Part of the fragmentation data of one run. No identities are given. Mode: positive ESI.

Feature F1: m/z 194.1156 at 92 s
194.1186 100
188.9663 5
176.9812 5
170.9738 7
170.9368 4
166.9862 7
164.9853 4
153.9740 4
153.0066 4
151.9548 4
151.9372 6
148.9710 14
142.1882 7
138.0654 5
135.0450 31
130.9953 6
116.9771 4
116.0689 4
89.0564 5

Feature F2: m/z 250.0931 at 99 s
250.0952 100
237.0505 3
233.1520 4
230.9817 4
230.9628 3
225.9804 5
210.0355 3
206.0479 4
197.0304 4
195.1124 6
190.9592 5
182.9747 5
178.0732 5
173.0588 4
162.9739 9
156.9742 4
152.0572 3
148.0047 3
147.0459 6
145.0158 3
140.1441 6
137.0716 6
137.0454 5
136.0606 94
129.1038 3
115.0391 4
102.9701 3

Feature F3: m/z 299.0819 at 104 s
299.0811 37
285.8728 3
277.9109 5
273.0305 3
258.1059 4
257.2472 3
255.9098 3
255.2122 4
245.1358 2
238.0696 6
235.1061 5
213.0183 5
199.0729 4
196.0336 3
192.0998 4
188.0658 6
178.0578 5
166.0729 8
153.0441 3
147.0734 4
138.0605 4
137.0676 11
136.9857 4
136.0611 100
125.0005 4
120.0392 4
116.0727 9
112.0509 4
110.0649 5
98.0290 4
97.0287 14
84.0796 3

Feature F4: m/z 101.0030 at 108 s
101.0019 100
97.0274 15
95.0052 8
88.0225 45
79.0184 8

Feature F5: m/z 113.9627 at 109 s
113.9635 100
104.5780 10
90.9453 39

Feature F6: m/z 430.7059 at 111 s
430.7028 100
428.2280 14
428.1989 13
422.7039 7
418.1859 7
380.9811 9
373.9826 8
357.6940 10
332.4137 9
325.9586 7
323.1647 8
318.1586 7
298.1790 7
293.0938 7
292.1603 7
288.9510 9
259.9883 7
257.1672 8
254.0378 7
216.0232 7
215.1077 7
213.1174 8
209.0960 17
207.0112 8
199.0737 7
197.1271 7
195.1159 7
195.0807 7
157.1293 7
147.0358 7
136.0665 8
120.0821 7
118.0614 7
107.0463 7
85.0264 9
84.0797 7

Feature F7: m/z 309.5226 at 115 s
298.1694 57
298.0788 49
296.1743 38
292.1030 30
284.1750 66
283.0150 39
274.0898 42
267.7493 29
265.1710 65
263.0405 32
254.1632 48
251.1604 31
241.1186 52
240.1393 33
214.9587 37
213.1364 36
201.0748 29
197.1034 64
187.0807 29
182.0496 48
179.0106 36
170.9467 31
167.0428 31
161.0917 33
160.0406 36
156.0675 28
154.9838 57
146.0449 49
141.0969 34
136.0746 39
135.1126 28
129.0998 29
123.0895 33
116.0640 33
106.0485 100
86.0972 77

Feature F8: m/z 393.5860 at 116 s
391.9493 5
377.8600 6
359.1341 5
355.2033 6
354.0841 5
349.8640 4
349.0740 11
348.0681 48
341.1307 8
329.0409 5
321.1586 6
276.7242 4
247.1051 6
243.0877 9
232.0794 6
226.1517 7
223.0602 6
216.0746 9
214.0881 6
213.0860 5
202.8232 6
201.1211 5
197.1027 6
179.0691 5
176.0542 5
162.9141 5
152.1434 4
148.0615 6
137.0660 13
136.0618 100
129.0996 13
127.0851 5
101.0665 4
97.0289 5
91.0526 5
86.0967 5

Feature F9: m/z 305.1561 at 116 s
305.1550 100
298.0999 3
286.1890 3
277.9884 4
272.1554 5
268.0655 3
263.2432 3
255.1332 3
249.0963 4
245.1146 4
226.0184 3
218.1612 3
216.0637 3
210.0063 4
208.9639 3
193.0957 3
187.1457 4
181.0616 3
177.0416 4
174.0995 4
171.8233 3
164.0730 3
161.0033 5
156.0736 3
148.0417 4
129.1056 3
125.0727 3
120.0843 6
113.0563 4
110.0656 4
106.0532 3
86.1002 4
84.0794 4

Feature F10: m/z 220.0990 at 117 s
220.1015 100
205.1480 9
196.9573 11
194.1256 13
186.1225 10
178.0992 15
175.0217 10
174.0588 8
162.0990 17
159.0480 9
155.9740 15
148.0395 23
148.0149 16
146.9985 10
144.0680 17
134.9581 10
114.0532 9
75.0564 15

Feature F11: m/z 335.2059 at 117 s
333.1086 12
324.7970 12
316.1483 25
307.1341 13
290.8724 15
254.1767 14
250.1530 100
247.1525 20
233.1066 12
227.0497 14
223.1423 14
213.0892 15
203.1173 12
203.1001 12
195.1092 14
191.0631 13
190.0304 30
189.0331 19
187.1058 12
178.0984 14
177.0171 36
174.0760 14
173.0935 13
173.0256 12
171.1129 24
167.1166 12
160.0719 28
155.0730 14
143.1161 65
134.0612 14
129.1027 22
113.0695 12
95.0629 15
86.0967 30
79.0219 14

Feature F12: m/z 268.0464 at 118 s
268.0428 100
265.0304 13
261.1664 13
260.0091 8
259.0909 8
258.0837 9
257.0995 11
246.9280 11
243.0209 18
239.0122 14
236.2490 15
227.0361 13
223.1399 13
211.0940 9
210.0766 14
203.1024 17
203.0528 11
194.9933 14
186.0304 9
177.0970 11
171.1069 43
170.9652 15
162.9798 11
160.0694 11
156.0818 36
155.0184 11
150.0646 13
136.0780 8
134.0701 16
131.0715 11
129.0999 8
116.0578 14
107.0519 10

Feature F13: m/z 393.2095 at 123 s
393.2083 100
391.2182 12
383.2073 8
372.9186 10
356.8676 8
355.2265 16
348.2135 9
345.0099 8
340.6975 8
327.1190 8
310.8518 11
306.1487 11
293.1631 10
278.0954 8
273.0695 12
253.0517 8
223.1155 9
206.0190 10
195.0075 14
193.0955 13
191.1061 8
181.9024 9
149.0202 15
141.0747 8
136.0641 12
129.1017 16
126.0564 9
116.0719 10
115.0862 16
86.0962 14
85.8915 9

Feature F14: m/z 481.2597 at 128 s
481.2638 100
479.7326 12
478.7913 18
471.2703 12
466.9091 13
459.2058 14
454.1801 12
433.0687 14
428.5264 12
427.2141 14
418.7259 14
414.2365 13
405.1347 16
386.2127 14
351.1239 14
327.3327 12
322.1296 12
305.1151 12
271.1154 17
267.1240 13
265.1143 13
251.1379 13
229.1585 12
227.1068 24
214.0117 22
211.1420 18
189.1020 12
162.0914 13
143.0872 17
139.1204 14
129.1028 32
120.0739 20
87.0874 12
86.0974 28

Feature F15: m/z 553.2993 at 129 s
553.3013 100
551.2654 17
550.2155 11
545.9605 14
545.5234 9
544.2804 11
537.0525 9
533.7723 14
526.7621 10
509.1245 9
499.7574 9
493.2477 16
473.9481 9
472.2750 11
471.2513 9
468.7484 18
468.2452 45
468.1202 10
458.2487 10
421.1669 10
352.1949 10
350.2264 10
342.1826 9
330.1270 9
321.2161 9
307.0801 12
267.1154 16
222.0495 14
215.1065 14
212.1354 13
186.1281 10
171.1117 16
161.1225 10
143.1217 11
129.1005 9
86.0968 20

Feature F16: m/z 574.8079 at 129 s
574.8098 100
572.3105 22
561.8499 11
557.4754 10
553.2834 10
549.3074 12
544.9257 11
543.5446 12
535.5238 11
533.3045 14
529.0599 10
520.7310 10
506.7775 10
469.9258 11
406.6631 13
397.1460 10
340.1932 12
302.1799 10
276.0930 10
261.0936 16
254.1234 10
245.0978 12
239.1130 11
237.1088 11
229.1156 15
215.1000 10
196.1050 11
185.0972 12
179.0253 18
174.0576 10
137.0792 16
129.1012 39
120.0787 13
116.0556 10
104.0507 13
84.0467 13

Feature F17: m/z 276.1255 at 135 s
276.1264 100
274.0866 5
259.0989 10
256.0380 6
255.0882 6
252.9645 4
244.0959 6
240.1201 4
235.0930 4
233.2911 4
230.1277 10
230.0901 4
215.1100 5
211.9842 4
210.0766 7
203.0723 4
191.0510 4
187.0597 5
186.9232 4
182.0740 6
180.9820 4
171.0288 5
168.0765 3
158.0637 9
149.0184 5
138.0563 3
137.0527 5
136.0042 4
133.0172 5
132.0071 10
120.0820 9
105.0434 6
97.0115 5
95.0827 9

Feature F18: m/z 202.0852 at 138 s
202.0875 100
198.9927 2
197.0062 1
195.9687 3
192.9800 3
191.0708 3
184.0699 3
180.9793 6
179.9466 2
177.9598 2
176.9915 2
175.0874 3
174.0565 3
159.9655 2
159.0670 2
158.9794 4
156.1001 3
146.0928 3
144.0839 2
143.0565 4
135.0643 2
135.0360 3
134.0599 34
133.0548 7
129.0708 2
125.0145 3
124.0379 2
108.0431 2
105.0804 4
100.1085 3

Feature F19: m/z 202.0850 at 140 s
200.1051 25
185.0795 20
184.0767 39
179.0004 30
178.1084 22
177.9656 32
177.0373 27
175.9769 19
174.0923 21
165.9634 19
159.9698 14
159.0688 27
156.0773 19
135.0633 42
134.0595 100
133.0556 22
130.9985 15
96.9724 24
87.0321 26

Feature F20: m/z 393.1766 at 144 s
393.1770 100
387.2265 5
378.1342 5
361.0825 4
360.2353 6
334.0904 7
315.0367 6
299.1924 4
297.9655 5
288.0682 7
276.1185 4
257.0741 5
256.0128 5
249.1087 4
229.1208 5
210.0703 5
204.0733 5
197.0134 8
191.9761 7
182.1054 4
179.1131 5
179.0063 6
178.8892 5
173.0761 4
165.0066 4
155.0567 4
144.9099 4
141.1058 5
137.0450 92
131.0585 5
120.0766 4
110.0721 7
95.0886 5
88.0392 4
87.1028 5
75.0341 5

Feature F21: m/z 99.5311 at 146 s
96.0064 14
95.0099 14
90.9501 13
87.0050 100

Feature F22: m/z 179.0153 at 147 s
174.9870 49
152.0667 35
121.0648 25
119.0492 19
113.9931 33
101.9481 32
101.0010 100
92.0562 54
88.0153 29

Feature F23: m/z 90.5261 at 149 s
88.0225 100
87.0033 46
79.0175 22

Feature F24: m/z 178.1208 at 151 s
178.1223 100
169.0317 12
166.9893 15
157.0398 12
157.0234 9
152.9656 7
150.0855 12
150.0141 12
149.0276 9
147.0058 9
134.9987 7
134.9568 15
132.9612 9
119.0471 37
101.0021 33
91.0514 7

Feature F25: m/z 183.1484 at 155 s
183.1465 75
172.0880 8
165.0920 10
161.9648 8
159.9687 32
159.0028 14
157.1346 6
156.1363 100
142.9534 4
142.0449 9
141.9583 16
125.9628 7
113.9626 9
110.0693 8
97.9684 6

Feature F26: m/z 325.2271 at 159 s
323.1986 40
317.1871 44
312.0437 44
310.1452 69
303.2561 46
303.0378 44
301.0503 62
294.0068 44
285.2764 58
281.1788 71
261.0091 35
260.0889 40
253.0911 54
246.9245 54
246.0248 48
245.0710 50
241.1329 69
239.0808 46
233.1626 92
230.9539 65
215.0597 62
213.9068 56
205.9723 48
202.9851 40
195.1151 40
193.0544 44
185.1320 44
173.1294 42
169.1237 56
161.0833 52
159.1122 46
158.9035 44
137.0142 54
131.0384 50
86.0938 100
79.0190 38

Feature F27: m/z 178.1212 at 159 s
178.1185 100
172.9521 10
167.0224 8
166.0647 15
164.9819 14
152.9715 9
146.9966 9
119.0437 8
101.0035 32
79.0238 12

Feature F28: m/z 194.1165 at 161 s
194.1139 100
188.9614 18
186.9569 9
186.0383 15
185.0492 9
181.0886 17
165.0333 11
136.9722 12
136.0453 24
135.0413 25
125.0362 27
116.9662 8
113.0578 10

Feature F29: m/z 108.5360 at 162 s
96.0117 100
95.0116 50
87.0046 89
79.0158 53

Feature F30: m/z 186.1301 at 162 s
186.1282 45
182.1272 4
181.1248 28
167.0773 5
165.0618 4
163.9497 10
163.1138 100
162.9130 6
152.9626 4
145.1054 9
143.9327 5
127.0936 6
127.0795 6
121.0711 9
107.0818 5
93.0340 5
76.0276 5
75.0283 7

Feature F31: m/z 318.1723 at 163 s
318.1725 100
301.1430 6
286.1438 6
278.0718 5
276.0363 4
275.0292 6
274.1404 5
272.1610 7
271.1232 5
259.0109 4
258.1554 8
258.0146 5
257.1524 5
241.1333 4
240.9839 8
240.1376 10
224.1617 4
223.0354 5
219.9972 4
217.9965 4
215.0261 5
212.1448 4
206.1534 4
201.1254 4
198.9970 6
183.1142 4
182.1560 11
180.9830 10
163.1086 4
163.0253 5
151.9995 4
137.0426 7
130.0822 4
113.0390 4
111.8976 5
98.9834 4

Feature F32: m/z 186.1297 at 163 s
186.1292 36
183.1325 4
181.1252 27
180.0110 5
165.0120 3
164.1204 4
164.0304 3
163.1135 100
162.9260 2
162.0086 3
161.9646 3
160.9594 5
158.8936 4
158.1318 4
151.0408 2
145.1028 17
143.9907 4
135.0714 3
134.9764 4
127.0935 8
126.0523 3
123.9422 3
107.0493 3
101.0399 3
89.0389 3
84.9575 3
79.0205 5

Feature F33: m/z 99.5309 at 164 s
96.0111 19
95.0041 19
88.0228 39
87.0041 100
85.9971 20
76.9980 20

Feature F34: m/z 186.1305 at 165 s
186.1313 100
183.1309 10
182.1274 4
181.9484 9
181.1243 55
181.0948 5
180.0149 5
175.0258 8
172.1097 7
167.1438 5
164.1106 7
164.0639 8
163.1174 88
163.0517 11
162.0060 8
159.0090 9
158.9859 9
155.0733 7
145.1032 7
128.9530 5
127.0815 6
116.8622 6
113.0730 11
100.9992 6
98.9813 6
89.0402 7
83.0900 11
79.0191 4
77.0058 7
75.0264 15

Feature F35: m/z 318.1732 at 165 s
318.1736 100
301.2234 15
301.1383 16
299.2006 13
288.9659 10
286.1326 10
285.1369 21
282.1578 10
277.1381 13
277.0961 11
273.1201 19
272.9953 11
258.9950 15
257.0219 13
253.0177 12
245.0957 9
241.1204 10
240.9836 28
239.0035 10
215.0200 16
214.1679 10
206.9996 12
203.9925 16
198.9860 12
193.1085 13
190.9497 10
182.1532 28
180.9843 25
177.1237 12
174.9413 14
171.1175 11
157.0509 9
150.0930 9
106.0666 10
98.9756 9
79.0224 23

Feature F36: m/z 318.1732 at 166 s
318.1722 100
316.1950 21
299.9934 15
296.9030 11
277.0950 29
272.1609 14
266.1303 11
258.1510 9
253.1660 11
248.0893 14
241.1271 17
240.9847 18
240.8846 14
231.1351 9
230.1283 13
228.0509 12
213.1863 17
205.0194 12
202.9536 14
197.1932 13
197.0248 14
189.1052 9
187.1130 9
180.9811 12
168.0770 11
167.0615 10
163.1155 11
162.9567 11
151.0569 10
147.1157 23
136.0031 11
135.1263 11
132.0107 18
127.0553 11
121.0983 10
115.0099 13

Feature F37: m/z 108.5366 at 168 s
98.1233 82
86.9899 97
86.0052 88
78.0014 100

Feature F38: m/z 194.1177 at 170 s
194.1147 100
183.0704 16
170.9580 18
167.0180 12
166.9827 8
147.0774 9
138.0591 10
137.9181 13
135.0708 9
135.0455 67
118.9180 9

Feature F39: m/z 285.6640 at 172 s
281.1714 8
274.1531 20
273.1489 11
272.1526 27
263.1521 29
260.1432 34
256.1125 6
253.8422 7
251.1450 20
242.1334 50
239.1514 11
233.1312 34
224.1235 100
219.1353 8
217.0785 8
215.1030 12
214.9174 6
209.1009 7
207.1422 6
206.1108 18
199.0653 7
197.0447 6
194.0531 7
191.1388 8
190.0950 12
180.1081 7
179.0978 9
161.0497 6
147.0742 6
143.0598 15
127.9713 6
90.9635 7
76.0290 7

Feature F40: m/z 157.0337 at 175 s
148.0542 8
142.0175 8
137.9604 8
136.9988 5
129.0691 8
126.0543 10
126.0326 22
116.0023 10
112.9826 6
98.9838 6
97.1031 8
81.0110 9
79.0219 100

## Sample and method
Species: Mus musculus
Acquired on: maXis
Dataset: CalTech murine model autism study
